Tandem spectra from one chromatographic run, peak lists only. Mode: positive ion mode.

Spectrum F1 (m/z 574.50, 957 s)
310.240	152;
483.122	625;
484.119	150;
497.212	158;
528.179	234;
542.192	701;
543.195	231;
544.198	144;
551.300	134;
553.282	381;
555.283	138;
556.279	1000;
557.293	360;
559.326	172;
560.203	689;
560.319	175;
561.215	267;
563.328	146;
564.306	275;
565.298	183;
566.277	136;
572.313	188

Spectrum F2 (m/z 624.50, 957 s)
355.071	716;
356.071	166;
357.069	152;
484.129	356;
584.144	153;
601.330	218;
603.325	158;
605.351	158;
608.391	138;
610.190	972;
611.189	404;
612.186	305;
613.184	169;
613.336	344;
614.203	147;
614.330	196;
615.272	136;
615.448	224;
616.174	1000;
616.431	178;
617.177	412;
619.468	197

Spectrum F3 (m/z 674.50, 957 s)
301.161	550;
341.020	643;
355.077	472;
409.162	742;
429.098	1000;
430.091	569;
431.089	405;
443.336	449;
444.312	451;
528.231	391;
651.162	389;
654.148	452;
655.371	579;
659.336	643;
660.308	422;
660.454	486;
661.365	376;
663.295	391;
664.420	582;
667.322	598;
670.295	376;
672.481	426

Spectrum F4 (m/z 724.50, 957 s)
184.077	400;
425.137	536;
567.316	350;
701.204	435;
701.326	623;
701.454	375;
701.572	1000;
703.269	403;
704.406	329;
704.504	358;
705.364	500;
708.413	502;
709.435	550;
710.455	581;
712.263	363;
713.341	409;
714.318	425;
717.331	332;
718.374	363;
719.099	347;
721.432	362;
722.447	696

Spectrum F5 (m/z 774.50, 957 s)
184.073	506;
425.133	67;
737.475	85;
757.275	73;
757.360	129;
758.220	170;
758.384	76;
758.460	102;
758.571	1000;
759.220	177;
759.558	613;
760.213	114;
760.262	80;
760.581	329;
761.232	66;
761.603	123;
763.506	76;
765.340	73;
765.440	86;
767.366	70;
769.473	100;
771.402	107

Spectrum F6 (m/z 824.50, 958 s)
184.073	352;
425.136	578;
654.697	328;
801.404	363;
806.914	405;
808.010	445;
808.570	1000;
810.607	429;
814.366	528;
814.587	407;
816.418	326;
817.353	570;
817.427	408;
818.431	448;
818.525	368;
819.487	326;
820.241	367;
820.462	597;
820.519	864;
821.291	367;
821.439	490;
822.554	885

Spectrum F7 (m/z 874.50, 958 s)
120.082	417;
542.514	328;
556.275	316;
570.525	373;
600.498	362;
640.380	336;
676.418	308;
712.411	512;
798.548	441;
829.291	321;
852.325	344;
853.407	1000;
854.410	456;
855.966	565;
860.489	779;
861.370	346;
863.020	520;
863.436	477;
864.515	415;
868.180	348;
870.441	438;
872.138	348

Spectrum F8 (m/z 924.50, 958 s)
120.084	357;
416.217	623;
532.280	428;
692.403	348;
694.399	524;
865.191	349;
901.267	356;
901.504	479;
902.542	479;
904.250	858;
908.277	719;
908.590	322;
909.429	318;
911.408	1000;
911.572	401;
916.064	319;
916.568	323;
918.320	525;
919.596	320;
921.193	320;
921.564	421;
922.032	362

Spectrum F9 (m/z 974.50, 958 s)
416.219	771;
794.312	505;
848.269	471;
900.203	699;
902.174	672;
914.247	570;
951.458	469;
951.672	495;
952.337	495;
952.462	967;
953.078	495;
954.044	661;
956.936	496;
959.518	497;
960.075	607;
961.537	668;
965.391	529;
965.991	499;
967.462	587;
970.355	722;
971.331	1000;
972.046	531

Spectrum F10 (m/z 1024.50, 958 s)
416.215	1000;
702.326	836;
724.358	501;
796.405	601;
815.436	373;
1001.898	389;
1003.614	433;
1005.539	415;
1005.654	566;
1007.666	479;
1008.112	434;
1010.158	394;
1011.630	391;
1012.666	458;
1014.636	395;
1018.623	461;
1019.523	528;
1020.906	417;
1021.098	483;
1021.730	437;
1022.950	394

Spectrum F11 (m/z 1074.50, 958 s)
416.211	863;
532.283	333;
702.344	464;
978.144	337;
1049.776	388;
1050.504	508;
1050.746	311;
1051.424	505;
1052.531	1000;
1054.215	312;
1054.584	352;
1057.084	394;
1057.795	429;
1058.248	312;
1058.866	548;
1059.438	429;
1063.028	313;
1065.834	317;
1067.107	431;
1070.020	314;
1070.525	690;
1071.286	314

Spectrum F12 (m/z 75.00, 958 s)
51.020	33;
53.000	160;
55.051	43;
56.049	100;
59.050	1000;
60.053	73;
60.080	58;
61.035	194;
68.051	38;
69.045	168

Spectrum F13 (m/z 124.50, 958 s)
55.056	72;
58.066	574;
59.050	345;
59.073	182;
61.032	94;
65.040	142;
67.050	96;
72.081	103;
73.065	100;
91.053	102;
94.066	93;
96.080	94;
106.069	78;
109.010	72;
109.084	72;
114.093	121;
117.065	80;
118.088	1000;
119.089	76;
121.031	129;
121.093	83;
122.097	95

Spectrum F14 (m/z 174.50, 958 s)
55.055	201;
65.039	208;
67.054	201;
73.066	171;
77.038	348;
91.053	222;
93.066	187;
105.035	264;
105.070	351;
117.060	181;
121.031	170;
128.060	277;
135.046	449;
135.105	225;
142.070	192;
149.025	576;
150.030	205;
152.145	239;
158.095	237;
158.155	1000;
162.111	254;
172.108	193

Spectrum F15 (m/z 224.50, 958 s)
77.039	167;
91.054	287;
93.070	183;
129.071	257;
141.001	238;
149.022	1000;
149.134	188;
158.027	234;
159.065	401;
160.065	159;
165.054	430;
173.081	186;
177.056	386;
205.159	878;
207.168	278;
209.155	204;
214.089	250;
214.252	610;
217.105	318;
219.173	341;
220.181	359;
222.110	360

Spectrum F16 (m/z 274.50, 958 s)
57.070	34;
88.075	68;
106.086	121;
149.022	1000;
150.027	113;
201.045	44;
205.086	79;
227.200	129;
256.300	144;
257.299	55

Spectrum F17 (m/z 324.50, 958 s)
112.895	106;
199.167	43;
273.190	48;
277.215	61;
284.297	68;
295.235	62;
301.139	52;
302.305	1000;
303.132	41;
303.307	264;
307.250	48;
310.154	46;
310.232	276;
311.234	40;
312.322	153;
313.218	76;
314.340	188;
315.193	62;
315.341	80;
317.104	66;
321.130	51;
322.145	67

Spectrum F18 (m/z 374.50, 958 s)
85.028	167;
105.071	81;
135.109	80;
149.023	211;
203.058	65;
276.234	63;
290.247	65;
311.226	93;
325.218	64;
329.243	65;
351.190	85;
356.206	64;
356.290	64;
358.294	169;
365.175	103;
365.282	128;
367.151	69;
367.247	207;
370.296	1000;
371.299	312;
372.240	94;
372.315	74

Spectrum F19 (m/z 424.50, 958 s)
112.898	171;
119.087	505;
135.082	187;
207.035	191;
267.124	185;
387.188	223;
404.234	175;
405.257	181;
407.224	238;
409.163	1000;
410.176	278;
412.269	162;
413.298	153;
415.214	504;
415.259	193;
416.216	246;
417.231	154;
418.206	150;
419.224	174;
420.252	247;
421.254	146;
422.246	156

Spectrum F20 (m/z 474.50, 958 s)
184.073	1000;
185.076	90;
221.086	82;
341.019	155;
369.120	93;
429.086	215;
440.327	333;
441.333	132;
445.120	252;
446.119	86;
453.166	464;
454.168	149;
455.176	154;
459.272	76;
460.266	103;
461.230	83;
464.315	197;
465.308	80;
467.277	101;
468.307	314;
469.291	122;
471.138	107

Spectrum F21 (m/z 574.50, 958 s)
310.236	161;
476.212	171;
483.117	515;
484.117	160;
497.209	181;
521.209	259;
542.186	579;
543.192	183;
551.268	220;
553.281	244;
556.278	1000;
557.288	426;
558.285	178;
559.299	182;
560.201	480;
561.217	238;
563.335	256;
564.309	339;
565.312	176;
566.390	156;
569.277	190;
571.321	171

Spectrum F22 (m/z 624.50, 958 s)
221.084	150;
281.052	137;
355.069	553;
356.068	312;
357.067	139;
448.312	121;
484.134	135;
584.145	122;
603.297	140;
605.347	208;
610.188	818;
611.185	810;
612.188	452;
613.172	157;
613.327	271;
614.186	142;
615.425	151;
616.170	1000;
616.437	175;
617.182	373;
617.445	227;
621.292	156

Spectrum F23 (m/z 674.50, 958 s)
301.153	627;
341.015	415;
355.072	468;
409.160	516;
429.091	838;
430.085	504;
431.089	477;
443.311	616;
580.279	435;
652.336	618;
654.309	396;
654.371	1000;
656.424	477;
657.336	798;
659.265	415;
659.328	383;
659.437	383;
661.364	445;
662.299	544;
663.395	496;
665.300	447;
670.464	433

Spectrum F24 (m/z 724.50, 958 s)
184.073	569;
415.289	338;
567.334	342;
701.363	536;
701.560	410;
702.498	457;
703.377	715;
704.373	648;
705.472	411;
708.410	1000;
709.348	411;
710.176	429;
710.396	922;
711.242	569;
711.422	477;
712.440	380;
713.274	382;
714.458	479;
718.366	349;
719.361	479;
720.353	706;
722.431	417

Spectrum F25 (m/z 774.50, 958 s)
184.074	445;
751.395	70;
752.435	122;
754.445	82;
755.359	82;
758.236	136;
758.565	1000;
759.221	112;
759.576	384;
760.228	68;
760.580	312;
761.216	77;
761.571	194;
763.289	86;
764.358	95;
765.357	124;
765.480	106;
766.575	70;
767.325	77;
770.445	65;
770.501	71;
771.325	101

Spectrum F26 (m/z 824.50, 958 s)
120.076	345;
184.075	455;
453.168	437;
745.475	373;
763.464	659;
803.389	577;
806.562	544;
807.341	425;
808.572	699;
809.252	425;
809.429	408;
810.603	583;
811.388	427;
811.657	465;
813.489	624;
814.513	388;
817.431	506;
818.424	410;
819.431	587;
820.328	470;
820.526	1000;
822.537	764

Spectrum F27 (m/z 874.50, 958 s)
416.215	762;
650.531	388;
673.461	483;
796.563	573;
814.983	386;
852.579	395;
852.759	395;
854.275	396;
855.509	546;
856.543	397;
857.303	571;
860.289	397;
860.575	595;
861.278	397;
861.451	1000;
862.480	448;
863.977	398;
865.072	547;
867.362	527;
868.448	930;
868.483	498;
871.530	650

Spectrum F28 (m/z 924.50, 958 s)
416.214	529;
532.281	758;
580.268	687;
692.388	499;
694.391	548;
696.366	501;
703.359	710;
768.277	476;
824.259	595;
868.241	763;
892.197	616;
903.565	494;
906.263	806;
907.268	678;
908.209	621;
909.251	989;
912.250	549;
912.960	572;
917.951	573;
919.467	1000;
922.002	496;
924.493	580

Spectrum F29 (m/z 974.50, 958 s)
120.081	524;
416.214	940;
556.277	563;
702.348	770;
712.347	682;
918.171	491;
951.452	1000;
952.941	471;
953.487	737;
953.609	502;
958.149	951;
958.540	896;
958.805	556;
960.159	606;
963.261	789;
963.507	474;
965.531	559;
966.479	531;
967.279	475;
970.347	475;
971.178	584;
971.423	695

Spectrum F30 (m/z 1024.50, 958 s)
416.210	940;
539.256	399;
702.341	604;
840.387	408;
1001.500	497;
1005.823	775;
1006.955	397;
1007.821	595;
1008.985	397;
1009.685	447;
1011.089	423;
1011.191	397;
1011.473	1000;
1016.193	448;
1016.587	647;
1017.943	598;
1019.101	549;
1022.333	452;
1022.598	377

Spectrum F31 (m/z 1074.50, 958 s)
416.222	680;
556.275	373;
574.298	377;
702.355	629;
1051.508	799;
1051.900	460;
1052.929	1000;
1054.538	464;
1055.239	614;
1056.188	512;
1060.600	619;
1063.043	699;
1064.309	463;
1064.466	389;
1064.622	414;
1066.962	463;
1070.972	390;
1072.063	464;
1072.632	413

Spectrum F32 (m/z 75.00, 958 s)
53.000	157;
53.036	42;
55.052	120;
56.047	35;
57.048	53;
58.064	41;
59.048	1000;
60.080	50;
61.040	250;
69.043	208;
70.065	73;
72.078	39

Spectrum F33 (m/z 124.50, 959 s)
55.056	41;
58.065	364;
59.048	248;
59.074	162;
65.039	58;
70.066	48;
72.082	59;
73.067	107;
77.040	57;
91.055	64;
93.059	40;
94.066	47;
108.079	77;
109.009	48;
110.065	43;
114.090	70;
115.058	42;
118.087	1000;
119.089	90;
121.030	102;
121.094	61;
122.099	89

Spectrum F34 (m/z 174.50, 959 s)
57.071	182;
59.047	147;
65.039	198;
73.064	229;
91.057	194;
102.092	205;
105.033	213;
112.896	204;
114.892	176;
115.056	158;
117.060	201;
121.028	282;
132.083	151;
133.067	196;
135.045	521;
149.024	736;
158.095	291;
158.156	1000;
159.076	236;
162.116	341;
163.118	231;
170.093	185

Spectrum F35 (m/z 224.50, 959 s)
91.054	189;
93.070	308;
131.095	181;
133.100	187;
141.000	229;
145.102	227;
146.089	188;
149.023	1000;
153.125	228;
159.065	467;
165.055	478;
175.149	193;
177.053	285;
177.130	188;
205.157	984;
206.157	211;
207.163	233;
214.253	431;
217.107	253;
219.178	342;
220.180	292;
222.109	417

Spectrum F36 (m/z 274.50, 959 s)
57.068	35;
88.074	57;
106.084	111;
149.022	1000;
150.025	125;
201.047	33;
205.083	69;
227.199	87;
253.162	34;
256.299	133;
257.203	37;
257.301	32;
270.257	73

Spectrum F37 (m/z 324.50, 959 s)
112.898	95;
114.894	57;
133.101	50;
177.119	60;
251.004	55;
277.219	61;
279.233	50;
284.296	72;
301.154	48;
302.307	1000;
303.310	242;
307.253	49;
310.238	203;
311.239	91;
312.328	229;
313.222	58;
314.344	166;
315.343	53;
317.117	86;
318.284	55;
319.276	55;
320.300	64

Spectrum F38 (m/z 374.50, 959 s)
85.027	201;
105.070	129;
135.106	90;
149.023	275;
203.062	91;
277.222	86;
309.237	87;
311.227	89;
351.190	92;
353.206	188;
354.205	86;
355.074	102;
355.270	84;
358.294	164;
362.324	115;
365.163	115;
365.275	213;
367.241	160;
370.295	1000;
371.298	330;
372.238	130;
372.309	84

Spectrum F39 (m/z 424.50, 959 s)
105.070	231;
112.896	232;
119.083	726;
135.080	253;
185.118	620;
257.072	236;
267.121	264;
385.172	260;
387.178	422;
401.242	295;
402.278	240;
405.242	332;
407.112	298;
407.288	255;
408.315	321;
409.166	1000;
409.338	284;
410.174	249;
415.209	877;
417.298	251;
419.212	267;
420.250	396

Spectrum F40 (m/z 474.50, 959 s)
147.064	64;
184.072	1000;
185.075	157;
221.083	94;
341.012	174;
369.123	83;
429.089	153;
440.328	376;
441.333	105;
442.321	64;
445.121	177;
446.121	86;
451.295	67;
452.312	92;
453.167	325;
454.175	72;
455.176	68;
464.313	156;
465.278	64;
467.276	87;
468.304	192;
471.143	68

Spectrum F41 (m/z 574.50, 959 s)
104.108	173;
483.122	537;
497.211	189;
505.241	155;
521.203	720;
528.174	191;
542.192	751;
543.198	425;
551.298	189;
553.290	281;
555.286	244;
556.160	171;
556.280	1000;
557.283	343;
558.300	193;
560.204	620;
561.217	201;
562.344	188;
563.328	218;
564.303	356;
565.303	420;
567.278	188

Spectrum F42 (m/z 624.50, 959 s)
221.085	143;
355.070	436;
356.071	150;
484.132	252;
584.148	166;
601.318	356;
602.325	157;
603.338	217;
610.182	813;
611.179	444;
611.307	212;
612.185	285;
613.180	145;
613.324	306;
614.333	181;
615.442	222;
616.166	1000;
616.456	149;
617.170	422;
617.449	237;
618.178	234;
619.474	240

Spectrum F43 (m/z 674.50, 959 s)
301.154	472;
341.017	514;
355.074	398;
409.159	513;
429.088	1000;
430.085	400;
443.310	470;
580.273	466;
651.264	677;
654.136	430;
654.397	618;
655.274	604;
656.353	664;
657.342	881;
658.354	540;
659.307	604;
660.317	387;
663.403	779;
667.278	594;
667.377	436;
671.280	501;
671.355	436

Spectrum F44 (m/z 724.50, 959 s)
184.074	777;
425.132	459;
463.328	475;
704.487	589;
707.282	738;
708.432	505;
710.427	422;
711.374	718;
711.446	741;
713.251	571;
713.317	445;
713.386	488;
714.363	445;
715.227	529;
715.400	490;
716.396	616;
717.417	425;
718.349	426;
719.216	445;
720.466	1000;
721.209	554;
722.425	983

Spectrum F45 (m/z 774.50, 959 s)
112.894	71;
184.074	614;
336.699	70;
409.168	84;
417.234	66;
737.446	71;
738.465	68;
739.398	90;
751.505	78;
754.291	85;
758.222	201;
758.567	1000;
759.231	79;
759.568	514;
760.222	124;
760.579	412;
761.201	66;
761.592	92;
766.543	69;
769.299	79;
770.494	165;
772.362	79

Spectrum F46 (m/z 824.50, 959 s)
184.077	335;
532.290	336;
752.448	366;
804.523	1000;
806.564	494;
808.489	429;
808.580	507;
810.308	366;
810.601	383;
811.411	508;
811.624	317;
813.491	495;
814.517	350;
815.624	318;
816.428	385;
817.421	369;
818.425	415;
819.234	287;
819.515	351;
820.503	513;
821.537	628;
822.527	917

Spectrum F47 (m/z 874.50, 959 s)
120.082	374;
526.258	377;
580.258	649;
672.322	373;
676.415	320;
678.398	588;
728.949	388;
734.358	389;
740.224	338;
815.422	410;
845.204	478;
850.474	933;
852.154	360;
855.363	541;
857.453	1000;
858.146	333;
859.521	361;
862.288	365;
870.459	792;
871.372	364;
871.521	485;
872.468	367

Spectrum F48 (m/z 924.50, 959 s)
416.211	439;
532.295	432;
684.334	435;
702.360	460;
712.346	425;
750.342	436;
826.265	399;
828.276	401;
903.411	438;
904.411	497;
904.548	501;
907.453	458;
908.483	1000;
910.519	499;
912.124	583;
913.421	500;
916.163	420;
919.299	418;
920.431	421;
921.218	544;
921.511	695;
922.484	378

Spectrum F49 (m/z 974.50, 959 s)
416.212	1000;
702.341	855;
710.341	441;
900.171	520;
916.154	571;
933.790	430;
951.780	483;
956.153	532;
962.164	635;
963.947	564;
965.496	633;
967.042	438;
968.130	538;
968.254	438;
969.371	438;
970.524	685;
972.128	836;
972.571	683

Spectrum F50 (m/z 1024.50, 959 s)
416.217	1000;
580.283	526;
702.341	658;
740.318	435;
815.444	500;
976.193	588;
1002.328	464;
1005.138	505;
1008.493	417;
1009.443	531;
1010.508	553;
1011.088	460;
1011.199	510;
1013.119	599;
1013.447	418;
1014.478	461;
1015.650	489;
1016.060	742;
1018.898	462;
1020.749	463;
1021.451	463;
1022.000	464

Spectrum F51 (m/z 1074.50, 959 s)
416.213	1000;
702.348	522;
1044.042	405;
1051.627	559;
1052.227	385;
1053.267	407;
1054.205	407;
1054.479	509;
1057.458	408;
1057.680	408;
1059.605	514;
1062.605	715;
1065.003	387;
1068.169	410;
1069.928	513;
1070.275	698;
1070.750	513;
1071.504	412;
1071.658	359;
1072.146	566;
1072.470	513

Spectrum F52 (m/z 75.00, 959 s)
53.001	168;
53.039	50;
55.054	48;
56.052	31;
59.050	1000;
60.047	104;
60.082	68;
61.034	108;
62.045	43;
67.052	34;
69.044	234;
70.065	120;
72.080	55

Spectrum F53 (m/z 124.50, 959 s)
55.054	55;
57.071	51;
58.065	691;
59.049	312;
59.072	276;
65.037	233;
67.053	48;
72.080	107;
73.066	91;
77.037	69;
79.054	49;
81.067	46;
86.098	62;
91.054	124;
107.074	49;
109.011	49;
109.066	114;
118.086	1000;
119.087	151;
120.083	77;
121.028	177;
122.092	134

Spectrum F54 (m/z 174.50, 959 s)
65.039	137;
73.064	170;
77.038	169;
84.961	142;
93.068	147;
102.093	172;
105.070	221;
112.895	156;
131.082	168;
133.061	196;
135.045	535;
135.098	211;
147.080	151;
149.025	677;
150.026	271;
157.090	170;
158.153	1000;
160.104	143;
162.111	217;
163.117	159;
164.136	276;
169.082	146

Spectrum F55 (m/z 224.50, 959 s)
55.053	145;
57.068	164;
59.049	163;
77.037	212;
91.053	211;
93.069	302;
121.062	177;
149.022	1000;
159.064	374;
163.081	140;
165.055	446;
177.052	175;
179.099	147;
205.160	642;
206.157	237;
207.165	153;
214.252	249;
217.109	218;
217.175	143;
219.175	332;
220.184	245;
222.114	360

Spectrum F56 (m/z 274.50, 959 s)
57.070	32;
88.076	68;
106.087	109;
149.024	1000;
150.027	108;
205.087	77;
227.202	95;
256.301	147;
270.262	49

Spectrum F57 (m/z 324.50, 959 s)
98.985	42;
111.121	49;
112.895	81;
133.093	38;
217.163	44;
285.303	39;
300.299	44;
301.144	48;
302.309	1000;
303.309	250;
304.298	63;
307.245	93;
310.237	156;
311.235	89;
312.328	180;
313.214	58;
313.328	64;
314.224	51;
314.346	167;
315.342	41;
317.114	45;
322.221	44

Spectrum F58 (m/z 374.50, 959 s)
85.027	155;
129.056	93;
135.109	129;
149.022	370;
267.000	96;
309.242	120;
351.200	138;
353.205	244;
355.069	118;
355.236	100;
358.288	281;
359.303	91;
361.201	124;
362.324	148;
365.161	140;
365.274	185;
367.243	188;
370.294	1000;
371.224	111;
371.297	407;
372.242	176;
372.309	92

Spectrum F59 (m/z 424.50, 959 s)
112.897	233;
119.088	536;
221.086	253;
295.109	220;
387.184	348;
400.321	223;
401.179	275;
406.362	219;
408.298	211;
409.163	1000;
409.260	205;
410.170	372;
410.328	192;
411.294	232;
414.310	253;
415.214	749;
416.227	308;
417.206	295;
417.259	208;
418.273	275;
419.248	195;
420.254	295

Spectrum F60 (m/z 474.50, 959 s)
147.066	76;
184.073	1000;
185.077	87;
221.085	74;
341.017	211;
342.020	78;
369.124	96;
381.257	87;
429.085	159;
440.330	286;
441.330	134;
445.118	239;
446.127	125;
447.115	73;
453.164	318;
453.311	74;
454.177	93;
464.307	231;
465.279	88;
467.268	92;
468.306	252;
469.300	79

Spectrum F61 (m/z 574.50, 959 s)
104.106	271;
310.231	245;
483.126	584;
497.213	276;
505.230	342;
521.209	787;
528.179	309;
542.192	839;
543.193	253;
553.295	394;
555.294	225;
556.282	946;
557.287	467;
558.291	241;
559.310	273;
560.194	877;
561.204	268;
563.326	464;
564.304	1000;
565.314	217;
567.293	341;
571.283	343

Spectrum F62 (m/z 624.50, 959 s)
221.086	181;
266.998	155;
355.068	727;
356.073	242;
399.322	161;
484.126	186;
584.146	165;
601.314	295;
602.347	160;
609.247	150;
610.186	925;
611.186	531;
612.179	459;
613.184	173;
613.319	301;
614.332	169;
615.440	236;
616.166	1000;
616.433	210;
617.176	210;
617.454	221;
618.168	177

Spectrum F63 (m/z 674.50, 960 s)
301.148	796;
341.017	677;
409.162	679;
429.086	761;
430.083	665;
443.305	546;
580.272	588;
649.219	736;
652.313	680;
653.317	741;
654.367	878;
655.216	542;
655.305	584;
656.399	685;
659.324	569;
661.337	863;
663.352	572;
663.442	630;
664.175	510;
666.400	1000;
671.306	633;
672.350	514

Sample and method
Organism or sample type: Homo sapiens
Acquired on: TripleTOF 5600+
Method: SWATH positive mode
Material: serum
Clinical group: NASH without carcinoma
Data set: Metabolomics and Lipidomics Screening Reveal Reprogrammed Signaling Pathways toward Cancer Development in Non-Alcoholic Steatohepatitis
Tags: NASH, HCC, Cancer, Metabolomics
